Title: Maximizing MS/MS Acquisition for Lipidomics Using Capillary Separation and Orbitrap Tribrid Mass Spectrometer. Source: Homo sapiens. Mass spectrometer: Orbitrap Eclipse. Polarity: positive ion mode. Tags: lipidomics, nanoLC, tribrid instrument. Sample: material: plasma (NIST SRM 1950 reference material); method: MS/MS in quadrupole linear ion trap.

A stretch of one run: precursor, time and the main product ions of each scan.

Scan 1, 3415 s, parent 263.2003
Mz <- c(133.0670, 144.9681, 160.9620, 161.8950, 162.9570, 217.0370, 217.9880, 218.9110, 235.0160, 245.0961)
ab <- c(15, 63, 47, 50, 100, 53, 22, 65, 20, 48)

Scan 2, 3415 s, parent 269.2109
Mz <- c(54.9171, 56.9520, 69.0660, 81.0780, 83.0340, 97.0400, 99.0971, 111.0330, 125.1330, 153.0380)
ab <- c(31, 9, 5, 4, 5, 3, 100, 3, 3, 3)

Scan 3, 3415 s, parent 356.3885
Mz <- c(56.9530, 73.0130, 73.9430, 85.0160, 91.0370, 92.0800, 161.1031, 249.2550, 285.0150, 285.9920)
ab <- c(31, 72, 24, 24, 57, 23, 17, 25, 23, 100)

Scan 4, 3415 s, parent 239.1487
Mz <- c(57.0020, 69.0540, 82.9600, 85.0920, 104.9390, 109.1200, 184.9651, 196.9101, 198.0240, 223.0710)
ab <- c(68, 55, 40, 41, 66, 38, 34, 33, 37, 100)

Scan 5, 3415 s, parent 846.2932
Mz <- c(73.0271, 166.9510, 221.0760, 225.0591, 239.0340, 295.0450, 299.0691, 343.2910, 395.3660, 616.0970)
ab <- c(19, 32, 86, 31, 100, 25, 48, 17, 19, 40)

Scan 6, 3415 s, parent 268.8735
Mz <- c(54.9170, 57.9610, 84.9121, 88.1010, 98.9680, 142.0410, 198.7861, 201.0331, 210.0070, 229.0060)
ab <- c(51, 25, 37, 30, 28, 82, 62, 38, 33, 100)

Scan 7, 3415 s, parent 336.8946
Mz <- c(58.9650, 87.0261, 151.0611, 182.8671, 190.9310, 248.7821, 253.2111, 291.1521, 308.9160, 319.1750)
ab <- c(25, 100, 33, 21, 20, 26, 26, 24, 85, 31)

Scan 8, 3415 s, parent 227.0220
Mz <- c(54.9990, 68.9670, 83.0570, 88.0950, 95.0900, 99.9911, 105.0561, 114.0561, 115.0100, 150.9900)
ab <- c(5, 15, 4, 5, 4, 100, 3, 12, 9, 4)

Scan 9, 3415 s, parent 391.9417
Mz <- c(71.0630, 98.9860, 148.9331, 150.8620, 160.9030, 218.9950, 243.8441, 244.7910, 287.8700, 351.1280)
ab <- c(44, 34, 100, 84, 35, 73, 51, 33, 55, 44)

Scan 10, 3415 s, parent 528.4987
Mz <- c(71.0570, 107.9711, 183.9380, 190.0920, 227.1541, 230.8361, 317.1960, 493.4921, 510.1680, 510.5520)
ab <- c(94, 59, 100, 56, 50, 51, 58, 52, 59, 70)

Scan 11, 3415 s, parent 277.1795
Mz <- c(56.9680, 59.9310, 93.0481, 125.0520, 157.9611, 159.8750, 165.8401, 218.1171, 235.9980, 260.0681)
ab <- c(39, 36, 11, 11, 17, 11, 12, 21, 100, 19)

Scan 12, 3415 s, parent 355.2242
Mz <- c(57.0120, 67.0370, 73.0301, 85.0010, 91.0780, 95.1050, 249.1100, 268.7530, 269.0870, 284.9490)
ab <- c(3, 3, 58, 2, 53, 3, 5, 7, 10, 100)

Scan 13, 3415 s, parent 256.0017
Mz <- c(54.9350, 56.9630, 85.0000, 89.0851, 154.1400, 181.9050, 183.1031, 197.0670, 210.0151, 238.0290)
ab <- c(36, 100, 36, 49, 42, 51, 41, 40, 67, 44)

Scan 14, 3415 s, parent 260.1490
Mz <- c(54.8940, 56.9530, 83.9840, 95.0230, 110.8550, 112.9930, 129.9210, 159.1410, 216.0961, 217.9830)
ab <- c(46, 10, 12, 11, 12, 100, 17, 10, 17, 30)

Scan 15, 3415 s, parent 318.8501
Mz <- c(74.9600, 84.0361, 99.0210, 121.0630, 208.7680, 217.2071, 225.1060, 290.9460, 301.2420, 309.3351)
ab <- c(10, 7, 100, 21, 7, 8, 10, 8, 6, 11)

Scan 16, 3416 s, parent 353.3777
Mz <- c(54.9200, 56.9810, 68.9611, 83.0781, 85.1120, 99.0161, 99.9960, 229.8200, 230.2010, 353.3820)
ab <- c(38, 65, 48, 53, 36, 100, 66, 48, 44, 87)

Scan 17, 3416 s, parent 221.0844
Mz <- c(57.0340, 69.0011, 73.0540, 74.9761, 91.0090, 93.1150, 135.1040, 149.0170, 176.9780, 208.9640)
ab <- c(6, 6, 29, 10, 30, 13, 6, 100, 9, 16)

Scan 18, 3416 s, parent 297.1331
Mz <- c(54.9520, 56.9640, 72.9881, 81.0650, 90.9700, 225.0520, 226.0840, 227.0180, 281.0670, 282.9750)
ab <- c(62, 19, 23, 36, 21, 42, 19, 100, 11, 13)

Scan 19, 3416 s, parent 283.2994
Mz <- c(54.9441, 88.1200, 142.0571)
ab <- c(10, 35, 100)

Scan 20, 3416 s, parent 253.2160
Mz <- c(56.9571, 94.9920, 98.9581, 109.0660, 123.0611, 141.1151, 178.9600, 197.0430, 229.0291, 236.2111)
ab <- c(53, 45, 75, 26, 32, 87, 25, 100, 46, 25)

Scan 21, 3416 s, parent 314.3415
Mz <- c(54.9180, 79.0601, 81.0100, 91.0790, 92.0431, 99.0940, 148.9680, 149.9451, 152.9990, 225.0740)
ab <- c(83, 4, 46, 71, 37, 13, 28, 24, 5, 100)

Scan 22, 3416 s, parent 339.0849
Mz <- c(56.9720, 83.0540, 111.0310, 215.8910, 224.1011, 225.9010, 243.2721, 243.9861, 280.9440, 282.8451)
ab <- c(40, 58, 36, 28, 28, 63, 40, 100, 34, 38)

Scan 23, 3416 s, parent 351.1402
Mz <- c(57.0370, 58.9810, 101.0680, 170.9051, 200.1290, 210.0990, 228.0891, 231.1331, 245.8590, 308.7261)
ab <- c(3, 10, 34, 6, 6, 5, 100, 6, 5, 5)

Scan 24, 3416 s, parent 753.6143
Mz <- c(184.0690, 185.0140, 268.0720, 312.2300, 384.1111, 429.3180, 524.5720, 571.5041, 584.7910, 592.6201)
ab <- c(100, 14, 5, 7, 6, 3, 3, 6, 6, 5)

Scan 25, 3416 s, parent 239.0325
Mz <- c(57.0280, 58.9220, 72.9721, 89.0030, 90.9090, 104.9660, 109.1060, 123.1200, 163.0920, 221.0081)
ab <- c(17, 12, 39, 29, 51, 26, 11, 15, 10, 100)

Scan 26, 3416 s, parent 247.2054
Mz <- c(115.1080, 116.0411, 122.9410, 140.0401, 148.8861, 161.9770, 162.9450, 219.0551, 223.9300, 229.0410)
ab <- c(40, 21, 18, 38, 25, 26, 71, 47, 100, 21)

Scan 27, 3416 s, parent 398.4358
Mz <- c(56.9911, 71.0110, 86.9640, 128.9891, 178.8740, 308.0550, 312.0400, 353.7980, 356.7341, 380.2320)
ab <- c(100, 95, 59, 49, 29, 30, 33, 28, 52, 31)

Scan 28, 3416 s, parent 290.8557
Mz <- c(105.0511, 121.9200, 135.8211, 178.8100, 196.9660, 229.0091, 234.0411, 263.8971, 269.0030, 275.3411)
ab <- c(41, 36, 32, 97, 100, 42, 43, 71, 80, 62)

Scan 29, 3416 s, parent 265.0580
Mz <- c(56.9020, 69.0520, 83.0320, 109.0270, 148.9470, 162.9070, 177.1800, 178.9771, 194.9370, 219.0040)
ab <- c(59, 48, 56, 56, 43, 100, 41, 45, 41, 54)

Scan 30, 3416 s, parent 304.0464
Mz <- c(54.9101, 68.9621, 81.0000, 99.0741, 112.9950, 159.9450, 215.0741, 216.0750, 257.8800, 275.9810)
ab <- c(21, 100, 31, 56, 36, 57, 26, 36, 18, 22)

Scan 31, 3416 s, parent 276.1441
Mz <- c(93.0401, 99.0370, 135.0230, 175.0360, 216.0870, 220.1570, 235.0400, 248.0760, 258.0220, 259.1051)
ab <- c(23, 100, 18, 9, 10, 8, 12, 8, 12, 12)

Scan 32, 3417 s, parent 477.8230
Mz <- c(167.9471, 224.0311, 224.8590, 226.9530, 227.9580, 240.0011, 240.9271, 242.1350, 297.8181, 372.0910)
ab <- c(55, 53, 41, 53, 95, 35, 38, 40, 60, 100)

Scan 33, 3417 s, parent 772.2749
Mz <- c(224.8990, 226.9851, 239.0800, 240.1731, 296.0551, 315.6910, 371.0991, 509.9680, 555.0750, 714.9650)
ab <- c(74, 59, 100, 63, 54, 76, 74, 89, 54, 52)

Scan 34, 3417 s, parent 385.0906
Mz <- c(91.0870, 101.0571, 111.1360, 128.9631, 147.0650, 161.9300, 218.9961, 226.9691, 246.9920, 355.2030)
ab <- c(28, 33, 69, 100, 46, 27, 28, 27, 69, 49)

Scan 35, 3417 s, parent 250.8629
Mz <- c(56.9710, 58.9121, 95.0180, 98.8990, 120.0820, 133.0800, 148.9600, 152.9801, 228.0640, 233.0490)
ab <- c(14, 100, 19, 47, 7, 7, 38, 17, 13, 17)

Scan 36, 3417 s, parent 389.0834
Mz <- c(112.0290, 128.8730, 147.0211, 148.1861, 164.0280, 175.9440, 219.9500, 226.9161, 247.8280, 265.9290)
ab <- c(57, 100, 82, 55, 89, 75, 88, 71, 93, 79)

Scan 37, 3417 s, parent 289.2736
Mz <- c(54.9860, 56.9390, 99.0330, 133.0930, 135.0531, 163.8280, 174.0690, 219.0981, 229.0101, 271.2930)
ab <- c(17, 21, 100, 14, 13, 13, 18, 23, 12, 11)

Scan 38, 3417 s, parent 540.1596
Mz <- c(151.0211, 155.0010, 169.0560, 174.9620, 224.9570, 268.8151, 301.0680, 301.9900, 302.9180, 462.3881)
ab <- c(41, 40, 46, 40, 100, 60, 87, 51, 77, 39)

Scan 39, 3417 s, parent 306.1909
Mz <- c(73.0501, 99.0790, 157.0211, 160.9030, 161.8760, 190.1290, 218.0071, 241.8540, 246.0031, 260.1421)
ab <- c(12, 100, 9, 9, 15, 13, 16, 11, 9, 13)

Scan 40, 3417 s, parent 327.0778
Mz <- c(57.0131, 85.0761, 86.0260, 91.0531, 98.9591, 221.0530, 225.1080, 232.8531, 239.0970, 252.0340)
ab <- c(5, 4, 3, 4, 21, 72, 35, 4, 100, 4)

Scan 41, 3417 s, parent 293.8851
Mz <- c(156.8791, 161.0130, 171.0731, 198.9490, 203.0531, 208.8600, 221.1780, 233.0230, 238.0461, 271.0401)
ab <- c(63, 83, 35, 57, 66, 54, 100, 35, 39, 29)

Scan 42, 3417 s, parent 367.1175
Mz <- c(58.9170, 97.9661, 101.0840, 175.0271, 227.1810, 235.2791, 244.1951, 245.0761, 345.2881, 350.0490)
ab <- c(13, 4, 100, 5, 6, 8, 7, 16, 5, 9)

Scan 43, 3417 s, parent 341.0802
Mz <- c(54.9000, 73.1031, 75.0300, 91.0411, 94.9780, 99.0950, 227.8730, 285.0781, 312.8961, 325.0270)
ab <- c(12, 100, 5, 100, 4, 65, 3, 3, 3, 45)

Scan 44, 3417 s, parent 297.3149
Mz <- c(54.9491, 56.9670, 69.0560, 72.9621, 91.1210, 97.0230, 224.9430, 226.0200, 227.0270, 229.0430)
ab <- c(14, 21, 14, 20, 27, 13, 35, 19, 100, 12)

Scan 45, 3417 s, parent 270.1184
Mz <- c(54.9850, 57.0260, 68.9790, 71.0360, 99.0810, 100.0151, 158.0430, 169.9140, 198.0791, 227.9900)
ab <- c(34, 26, 19, 20, 100, 44, 24, 17, 20, 32)

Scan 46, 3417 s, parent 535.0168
Mz <- c(149.0010, 223.1641, 226.1401, 238.9660, 239.9600, 241.0620, 298.9440, 301.0110, 411.9280, 516.9620)
ab <- c(88, 63, 68, 100, 85, 67, 56, 70, 59, 58)

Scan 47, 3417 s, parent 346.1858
Mz <- c(86.9860, 98.9610, 111.1491, 123.8430, 145.0440, 149.8431, 185.0831, 208.9730, 218.7921, 312.1620)
ab <- c(73, 100, 20, 18, 19, 21, 40, 23, 35, 18)

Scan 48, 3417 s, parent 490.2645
Mz <- c(99.1231, 128.9140, 167.9511, 201.2351, 228.9420, 311.1501, 317.7980, 371.1340, 420.1151, 431.0070)
ab <- c(100, 16, 19, 23, 18, 22, 13, 35, 25, 14)

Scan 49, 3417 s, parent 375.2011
Mz <- c(73.0451, 99.1150, 102.0290, 116.9250, 251.9720, 286.7680, 289.1090, 346.9550, 357.0570, 357.9310)
ab <- c(30, 100, 14, 20, 39, 25, 15, 20, 41, 15)

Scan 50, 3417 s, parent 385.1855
Mz <- c(162.8810, 217.0490, 218.9621, 222.1490, 224.9970, 226.0080, 239.0190, 240.0871, 244.9740, 262.9961)
ab <- c(26, 19, 83, 20, 48, 56, 17, 25, 100, 72)

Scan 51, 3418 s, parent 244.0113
Mz <- c(69.0130, 112.0310, 114.0320, 132.0020, 133.9241, 159.9940, 161.9041, 162.9100, 163.9650, 218.0031)
ab <- c(14, 17, 18, 13, 17, 22, 100, 12, 14, 45)

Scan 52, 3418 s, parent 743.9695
Mz <- c(299.0911, 307.3560, 412.9720, 527.8550, 538.8800, 621.0600, 625.4570, 660.2831, 722.1340, 743.9601)
ab <- c(47, 24, 30, 46, 100, 27, 39, 25, 27, 34)

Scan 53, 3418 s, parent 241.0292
Mz <- c(55.0181, 56.9581, 69.0260, 83.0560, 97.0840, 105.0200, 109.1301, 125.0311, 197.0270, 223.0871)
ab <- c(55, 91, 86, 81, 77, 41, 54, 47, 77, 100)

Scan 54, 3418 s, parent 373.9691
Mz <- c(91.0730, 206.8220, 233.0050, 250.8861, 284.0361, 285.8930, 287.1420, 287.8661, 355.9401, 358.2360)
ab <- c(54, 26, 42, 100, 28, 30, 32, 25, 31, 34)

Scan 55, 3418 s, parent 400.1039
Mz <- c(57.0580, 88.0550, 101.0920, 111.0510, 129.0210, 198.9501, 200.1400, 258.8281, 300.0491, 357.9380)
ab <- c(59, 100, 78, 49, 47, 71, 53, 93, 52, 51)

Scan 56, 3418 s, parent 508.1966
Mz <- c(183.9270, 225.8311, 243.9971, 304.8460, 337.1520, 347.0141, 364.3050, 367.0790, 372.8290, 490.5461)
ab <- c(43, 48, 100, 56, 62, 42, 47, 94, 42, 39)

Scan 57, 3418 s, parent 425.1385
Mz <- c(57.0210, 99.0061, 100.0520, 155.0150, 231.7850, 267.1131, 298.8580, 353.1641, 365.3210, 407.0630)
ab <- c(14, 100, 33, 18, 15, 18, 15, 16, 36, 25)

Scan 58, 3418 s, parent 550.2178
Mz <- c(221.0621, 222.0140, 223.0650, 227.0381, 239.1800, 240.1140, 241.0010, 242.0831, 301.0270, 372.0970)
ab <- c(54, 61, 47, 58, 85, 100, 46, 51, 45, 88)

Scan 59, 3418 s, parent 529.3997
Mz <- c(83.9570, 102.0701, 104.0630, 184.0040, 259.1701, 277.1271, 385.3870, 511.2400, 511.5440, 529.3950)
ab <- c(4, 8, 97, 100, 6, 7, 5, 17, 9, 65)

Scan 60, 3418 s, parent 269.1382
Mz <- c(54.9500, 57.0130, 69.0310, 70.9481, 99.0360, 100.0741, 158.1110, 207.8120, 226.0090, 228.0550)
ab <- c(42, 38, 17, 23, 100, 57, 32, 17, 12, 43)
